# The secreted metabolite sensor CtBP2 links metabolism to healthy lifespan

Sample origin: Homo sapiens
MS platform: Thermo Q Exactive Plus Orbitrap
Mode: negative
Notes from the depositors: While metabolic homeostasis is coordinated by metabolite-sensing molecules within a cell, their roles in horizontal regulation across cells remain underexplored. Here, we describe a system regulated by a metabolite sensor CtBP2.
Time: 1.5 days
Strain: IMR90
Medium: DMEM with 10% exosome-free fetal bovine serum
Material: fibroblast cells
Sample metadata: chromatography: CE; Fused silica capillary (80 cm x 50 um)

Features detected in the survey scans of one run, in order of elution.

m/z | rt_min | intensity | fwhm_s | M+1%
329.987 | 10.49 | 1.0e4 | 5 | -
953.038 | 10.49 | 9.6e3 | 3 | 76
587.494 | 10.49 | 8.5e3 | 3 | -
403.007 | 10.49 | 6.8e3 | 5 | -
281.480 | 10.49 | 6.2e3 | 6 | -
530.965 | 10.49 | 5.7e3 | 4 | -
407.986 | 10.49 | 5.5e3 | 4 | -
859.013 | 10.49 | 4.9e3 | 3 | -
240.485 | 10.50 | 3.0e5 | 5 | 4
693.012 | 10.50 | 2.1e5 | 5 | 21
405.982 | 10.50 | 1.5e5 | 8 | -
176.936 | 10.50 | 6.0e4 | 12 | -
828.053 | 10.50 | 4.9e4 | 5 | 20
711.544 | 10.50 | 4.8e4 | 4 | 43
662.556 | 10.50 | 4.1e4 | 3 | 19
655.015 | 10.50 | 3.7e4 | 5 | 15
760.533 | 10.50 | 3.4e4 | 4 | 20
941.114 | 10.50 | 3.3e4 | 4 | 22
904.048 | 10.50 | 2.9e4 | 4 | 26
211.025 | 10.50 | 2.8e4 | 5 | -
240.986 | 10.50 | 2.7e4 | 6 | 40
673.547 | 10.50 | 2.5e4 | 4 | 19
779.065 | 10.50 | 2.5e4 | 3 | -
557.038 | 10.50 | 2.2e4 | 4 | -
866.051 | 10.50 | 2.1e4 | 4 | 20
704.003 | 10.50 | 2.1e4 | 6 | -
422.061 | 10.50 | 1.9e4 | 4 | -
847.520 | 10.50 | 1.4e4 | 3 | -
971.569 | 10.50 | 1.4e4 | 3 | -
685.471 | 10.50 | 1.4e4 | 5 | -
915.039 | 10.50 | 1.3e4 | 4 | -
663.056 | 10.50 | 1.3e4 | 3 | 61
289.994 | 10.50 | 1.2e4 | 5 | -
232.010 | 10.50 | 1.1e4 | 6 | -
1039.089 | 10.50 | 9.9e3 | 4 | -
866.553 | 10.50 | 9.9e3 | 4 | -
1020.557 | 10.50 | 9.5e3 | 3 | -
892.124 | 10.50 | 9.2e3 | 3 | 73
964.029 | 10.50 | 9.0e3 | 3 | -
77.003 | 10.50 | 8.3e3 | 5 | -
451.520 | 10.50 | 7.5e3 | 3 | -
742.501 | 10.50 | 7.5e3 | 4 | 57
810.022 | 10.50 | 6.6e3 | 3 | -
625.060 | 10.50 | 6.0e3 | 3 | -
915.540 | 10.50 | 5.8e3 | 4 | -
839.979 | 10.50 | 5.3e3 | 6 | -
240.983 | 10.50 | 5.0e3 | 5 | -
632.099 | 10.51 | 3.5e5 | 4 | 14
88.040 | 10.51 | 2.4e5 | 4 | 4
730.076 | 10.51 | 2.0e5 | 4 | 13
130.062 | 10.51 | 9.7e4 | 3 | 6
843.136 | 10.51 | 7.9e4 | 4 | 23
606.026 | 10.51 | 5.5e4 | 4 | -
192.018 | 10.51 | 5.3e4 | 5 | 7
768.074 | 10.51 | 2.8e4 | 3 | -
681.088 | 10.51 | 2.8e4 | 4 | 45
624.558 | 10.51 | 2.5e4 | 3 | -
809.521 | 10.51 | 2.0e4 | 5 | -
110.985 | 10.51 | 2.0e4 | 7 | -
786.606 | 10.51 | 1.9e4 | 3 | 60
742.000 | 10.51 | 1.8e4 | 4 | 24
636.483 | 10.51 | 1.7e4 | 6 | 44
835.593 | 10.51 | 1.7e4 | 3 | -
737.616 | 10.51 | 1.5e4 | 3 | -
70.235 | 10.51 | 1.4e4 | 4 | -
798.530 | 10.51 | 1.4e4 | 3 | 57
884.583 | 10.51 | 1.3e4 | 4 | -
896.508 | 10.51 | 1.3e4 | 3 | -
655.516 | 10.51 | 1.2e4 | 4 | 45
443.046 | 10.51 | 1.2e4 | 4 | -
76.970 | 10.51 | 1.2e4 | 3 | -
80.963 | 10.51 | 1.1e4 | 8 | -
817.563 | 10.51 | 1.0e4 | 3 | -
779.566 | 10.51 | 9.7e3 | 3 | -
877.043 | 10.51 | 8.9e3 | 5 | -
666.006 | 10.51 | 8.9e3 | 5 | 62
81.122 | 10.51 | 8.4e3 | 4 | -
730.577 | 10.51 | 8.4e3 | 3 | -
873.593 | 10.51 | 8.2e3 | 3 | -
836.096 | 10.51 | 8.0e3 | 3 | -
982.561 | 10.51 | 7.9e3 | 4 | -
575.570 | 10.51 | 7.3e3 | 4 | -
102.970 | 10.51 | 6.9e3 | 4 | -
933.570 | 10.51 | 6.4e3 | 4 | -
281.978 | 10.51 | 6.2e3 | 6 | -
693.513 | 10.51 | 6.0e3 | 4 | -
184.001 | 10.52 | 2.4e4 | 5 | -
152.534 | 10.52 | 1.7e4 | 4 | 19
395.037 | 10.52 | 1.6e4 | 4 | -
606.528 | 10.52 | 1.4e4 | 4 | -
120.981 | 10.52 | 1.4e4 | 6 | -
493.014 | 10.52 | 1.1e4 | 3 | -
926.030 | 10.52 | 1.0e4 | 6 | -
598.485 | 10.52 | 7.1e3 | 6 | -
211.041 | 10.52 | 5.5e3 | 5 | -
617.017 | 10.53 | 1.2e5 | 6 | -
158.925 | 10.53 | 2.0e4 | 9 | -
406.985 | 10.53 | 7.0e3 | 8 | -
403.053 | 10.53 | 6.0e3 | 4 | -
820.512 | 10.53 | 5.0e3 | 7 | -
714.994 | 10.53 | 3.4e4 | 7 | 13
633.122 | 10.53 | 1.6e4 | 4 | 30
306.076 | 10.53 | 1.2e4 | 5 | -
541.022 | 10.53 | 8.0e3 | 5 | -
140.024 | 10.53 | 7.7e3 | 3 | -
422.087 | 10.54 | 1.7e5 | 5 | 15
75.561 | 10.54 | 1.8e4 | 2 | -
465.982 | 10.54 | 1.4e4 | 5 | -
731.098 | 10.54 | 8.0e3 | 4 | -
210.540 | 10.55 | 5.0e4 | 5 | -
503.959 | 10.55 | 4.9e4 | 9 | -
601.935 | 10.55 | 1.5e4 | 3 | -
693.996 | 10.56 | 3.1e4 | 3 | 17
520.063 | 10.56 | 2.1e4 | 4 | 19
699.912 | 10.56 | 7.9e3 | 3 | -
96.968 | 10.56 | 5.8e3 | 7 | -
791.973 | 10.57 | 1.3e4 | 3 | -
610.799 | 10.57 | 6.4e3 | 3 | -
586.853 | 10.57 | 6.3e3 | 3 | -
618.040 | 10.57 | 6.0e3 | 3 | -
334.879 | 10.58 | 5.0e3 | 3 | -
512.822 | 10.58 | 4.9e3 | 3 | -
488.876 | 10.59 | 1.0e4 | 4 | -
482.939 | 10.60 | 1.3e4 | 7 | -
700.896 | 10.60 | 1.0e4 | 7 | -
96.960 | 10.60 | 5.8e3 | 3 | -
75.437 | 10.60 | 7.6e3 | 3 | -
300.950 | 10.60 | 7.1e3 | 7 | -
281.972 | 10.61 | 7.3e3 | 6 | -
158.925 | 10.62 | 2.3e4 | 6 | -
680.918 | 10.62 | 1.5e4 | 7 | -
120.742 | 10.62 | 4.8e3 | 5 | -
966.930 | 10.63 | 8.3e4 | 4 | 23
200.993 | 10.63 | 2.0e4 | 3 | -
776.891 | 10.63 | 1.9e4 | 8 | -
493.945 | 10.63 | 9.3e3 | 5 | 37
542.934 | 10.63 | 5.8e3 | 5 | 56
505.946 | 10.63 | 5.1e3 | 5 | -
920.898 | 10.64 | 1.1e4 | 4 | -
403.991 | 10.65 | 1.2e4 | 3 | -
323.028 | 10.65 | 9.0e3 | 5 | -
251.961 | 10.65 | 6.3e3 | 7 | -
683.017 | 10.65 | 5.8e3 | 7 | -
678.914 | 10.66 | 2.3e5 | 7 | 12
241.478 | 10.66 | 7.6e4 | 6 | -
504.942 | 10.66 | 2.8e4 | 6 | -
482.981 | 10.66 | 2.1e4 | 4 | -
602.919 | 10.66 | 1.8e4 | 8 | -
485.968 | 10.66 | 1.2e4 | 6 | -
969.888 | 10.66 | 1.1e4 | 5 | -
482.987 | 10.66 | 7.1e3 | 6 | -
871.911 | 10.66 | 5.9e3 | 4 | -
73.029 | 10.66 | 1.5e4 | 72 | -
108.996 | 10.67 | 3.7e4 | 22 | -
75.561 | 10.67 | 1.7e4 | 8 | -
874.869 | 10.67 | 7.9e3 | 8 | -
555.994 | 10.67 | 6.9e3 | 8 | -
155.002 | 10.68 | 1.3e4 | 53 | -
98.974 | 10.71 | 8.0e3 | 20 | -
409.145 | 10.71 | 5.8e3 | 10 | -
207.012 | 10.71 | 5.1e3 | 24 | -
94.980 | 10.72 | 4.9e4 | 11 | -
75.561 | 10.72 | 1.8e4 | 4 | -
137.040 | 10.73 | 5.6e3 | 5 | -
176.936 | 10.74 | 3.9e4 | 8 | -
275.088 | 10.74 | 3.3e4 | 5 | 9
236.023 | 10.74 | 1.8e4 | 5 | 6
373.065 | 10.74 | 5.0e3 | 4 | -
75.009 | 10.75 | 8.1e3 | 5 | -
168.990 | 10.78 | 1.7e4 | 2 | -
94.980 | 10.79 | 5.1e4 | 6 | -
174.947 | 10.79 | 4.5e4 | 21 | -
108.996 | 10.79 | 4.1e4 | 8 | -
76.970 | 10.79 | 1.9e4 | 16 | -
171.006 | 10.80 | 1.0e4 | 4 | -
196.950 | 10.80 | 6.0e3 | 15 | -
261.072 | 10.81 | 2.1e4 | 5 | 14
98.974 | 10.81 | 9.5e3 | 32 | -
75.561 | 10.82 | 1.9e4 | 6 | -
338.988 | 10.82 | 1.4e4 | 4 | 10
284.978 | 10.82 | 7.7e3 | 5 | -
168.990 | 10.83 | 6.4e4 | 5 | 3
266.967 | 10.83 | 4.2e4 | 5 | 5
364.944 | 10.83 | 4.0e4 | 5 | 4
462.921 | 10.83 | 2.0e4 | 5 | -
436.965 | 10.83 | 1.1e4 | 4 | -
382.954 | 10.83 | 4.9e3 | 6 | -
76.970 | 10.84 | 1.8e4 | 6 | -
560.898 | 10.84 | 8.8e3 | 5 | -
80.963 | 10.85 | 5.8e3 | 10 | -
561.943 | 10.85 | 5.8e3 | 5 | -
154.947 | 10.86 | 5.9e3 | 37 | -
280.468 | 10.87 | 6.9e3 | 6 | -
75.561 | 10.88 | 1.8e4 | 12 | -
429.020 | 10.89 | 8.3e3 | 6 | -
96.960 | 10.90 | 8.0e3 | 3 | -
108.996 | 10.91 | 3.7e4 | 3 | -
410.976 | 10.91 | 8.1e3 | 5 | -
87.009 | 10.91 | 7.6e3 | 13 | -
312.999 | 10.92 | 4.0e4 | 5 | 9
